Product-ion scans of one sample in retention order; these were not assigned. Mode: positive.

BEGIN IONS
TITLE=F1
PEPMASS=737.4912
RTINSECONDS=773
226.9682 100
241.0732 39
294.9623 34
403.2793 34
420.9196 35
430.9550 37
510.6103 73
522.6364 44
735.5651 54
735.6696 46
END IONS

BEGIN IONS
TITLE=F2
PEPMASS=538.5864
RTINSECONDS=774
109.0990 13
158.9648 15
193.0809 19
206.1626 15
216.9268 15
226.9486 21
256.2619 17
495.2562 20
536.6072 73
538.5878 100
END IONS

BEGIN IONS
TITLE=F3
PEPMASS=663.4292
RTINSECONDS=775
226.9489 100
327.1303 57
393.3896 52
593.4124 56
660.4601 65
660.5026 68
661.3634 73
661.4180 83
661.5093 55
663.4373 93
END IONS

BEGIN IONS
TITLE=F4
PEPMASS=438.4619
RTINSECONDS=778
182.0704 83
186.1994 100
228.2570 81
237.1295 83
292.2457 86
303.1039 81
368.2105 86
379.2681 95
405.4124 98
436.2900 91
END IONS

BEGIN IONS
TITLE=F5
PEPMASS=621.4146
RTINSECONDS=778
158.9597 20
216.9192 27
226.9492 55
254.2895 28
347.1406 16
510.5546 23
511.5605 16
619.3954 40
619.5146 23
621.4086 100
END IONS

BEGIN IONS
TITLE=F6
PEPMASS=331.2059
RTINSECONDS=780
115.0698 10
175.1088 12
204.1111 9
206.1636 9
207.8445 10
220.1122 10
275.1871 9
329.1618 8
329.2010 8
331.2077 100
END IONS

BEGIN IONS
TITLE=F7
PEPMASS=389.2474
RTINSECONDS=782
185.1316 5
228.8868 6
261.1454 5
275.1165 5
303.1087 5
329.1379 6
329.1957 6
329.2268 5
387.2324 10
389.2460 100
END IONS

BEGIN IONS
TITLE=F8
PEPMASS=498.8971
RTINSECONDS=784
90.9768 11
108.0610 8
111.0441 7
158.9626 100
165.0480 7
170.0874 7
226.9493 50
496.5711 11
496.8317 21
497.2359 9
END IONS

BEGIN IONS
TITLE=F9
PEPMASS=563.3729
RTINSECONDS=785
158.9610 31
193.0809 11
226.9486 100
227.9527 12
499.4003 12
520.5815 9
560.4398 10
561.3420 23
561.3992 11
563.3688 44
END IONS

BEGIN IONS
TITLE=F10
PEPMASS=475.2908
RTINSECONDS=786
249.9563 31
277.1416 37
405.2474 29
416.2820 27
473.1903 27
473.2571 33
473.3258 33
473.3858 98
473.4671 38
475.2945 100
END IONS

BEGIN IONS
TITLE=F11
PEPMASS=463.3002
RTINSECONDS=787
135.0039 60
149.1331 61
158.9593 92
223.0948 59
226.9539 100
235.1415 59
341.1772 60
414.4649 59
461.2771 72
461.3457 71
END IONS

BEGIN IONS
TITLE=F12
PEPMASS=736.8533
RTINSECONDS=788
158.9590 38
226.9463 100
267.8344 25
362.9209 50
430.9096 33
498.9012 31
522.6007 29
566.8781 73
634.8516 28
692.8200 27
END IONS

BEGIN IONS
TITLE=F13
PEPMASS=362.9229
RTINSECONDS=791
90.9753 31
109.0998 16
134.0976 15
158.9610 100
160.9630 13
180.0990 13
226.9511 48
228.0138 13
307.1792 14
361.2148 31
END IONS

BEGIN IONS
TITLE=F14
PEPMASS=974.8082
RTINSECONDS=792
226.9496 33
310.1374 18
362.9182 38
393.2341 15
430.9088 100
498.8922 44
566.8885 67
634.8735 30
702.8652 34
770.8531 33
END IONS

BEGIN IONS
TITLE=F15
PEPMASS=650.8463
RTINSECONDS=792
158.9630 33
174.9372 38
218.9286 14
226.9490 52
227.9577 14
242.9220 100
244.9213 20
308.8795 22
518.4134 18
616.8538 14
END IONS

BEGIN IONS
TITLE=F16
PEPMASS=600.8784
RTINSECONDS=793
158.9606 48
183.0660 35
226.9493 79
226.9881 34
242.9264 44
258.8937 43
362.9256 100
378.8919 32
430.9163 43
474.9537 39
END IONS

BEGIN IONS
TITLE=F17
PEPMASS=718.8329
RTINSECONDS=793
153.0916 23
199.1755 29
226.9469 78
242.9262 52
310.9164 31
362.9152 29
362.9280 32
378.9015 53
444.8647 26
446.8849 100
END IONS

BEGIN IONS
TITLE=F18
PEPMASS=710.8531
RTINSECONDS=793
226.9475 100
242.9251 16
294.9408 15
362.9243 45
383.2006 15
406.1957 17
430.9125 36
440.8618 24
442.8698 23
620.8098 16
END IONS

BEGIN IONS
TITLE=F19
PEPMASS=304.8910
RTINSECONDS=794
107.9706 65
132.1011 49
174.1250 51
200.8709 100
212.2433 64
218.9530 72
232.9682 51
244.8514 47
287.1137 52
303.1841 45
END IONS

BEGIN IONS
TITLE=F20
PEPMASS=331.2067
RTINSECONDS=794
125.0914 17
145.8824 21
172.8554 19
184.8945 18
186.9842 17
191.8684 17
208.8799 26
233.8622 17
285.1307 19
331.2094 100
END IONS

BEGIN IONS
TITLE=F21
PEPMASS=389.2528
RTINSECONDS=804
137.0927 35
170.9273 44
199.1028 35
219.2146 36
227.0873 34
256.7711 43
270.8418 46
277.1607 35
295.1271 34
389.2542 100
END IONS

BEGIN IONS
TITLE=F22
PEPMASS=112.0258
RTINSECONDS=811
98.9607 100
END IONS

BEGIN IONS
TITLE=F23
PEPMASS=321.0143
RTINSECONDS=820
111.0822 20
112.9887 18
131.0002 100
136.9996 22
149.0095 18
154.9390 21
190.0170 21
193.0801 16
229.9548 18
243.0665 16
END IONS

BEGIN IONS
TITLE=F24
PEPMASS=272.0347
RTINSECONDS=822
131.0006 100
135.0035 33
171.9960 43
177.9139 40
183.0637 32
188.9883 35
197.9936 44
200.0183 34
200.9438 33
244.9287 48
END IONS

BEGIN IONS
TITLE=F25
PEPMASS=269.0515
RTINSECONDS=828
98.9725 32
99.0030 27
102.9871 24
112.9882 24
130.9999 100
139.9599 25
141.9685 23
149.0068 57
174.0274 25
174.9739 26
END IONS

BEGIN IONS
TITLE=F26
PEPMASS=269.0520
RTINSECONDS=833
130.9976 100
150.9863 32
158.0093 32
177.0057 31
180.9560 33
188.9815 36
195.0167 67
196.0146 51
206.9154 31
223.0447 32
END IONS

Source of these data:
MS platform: maXis
Setting: coral reef ARMS plate
Project: Indonesian Coral Reef ARMS
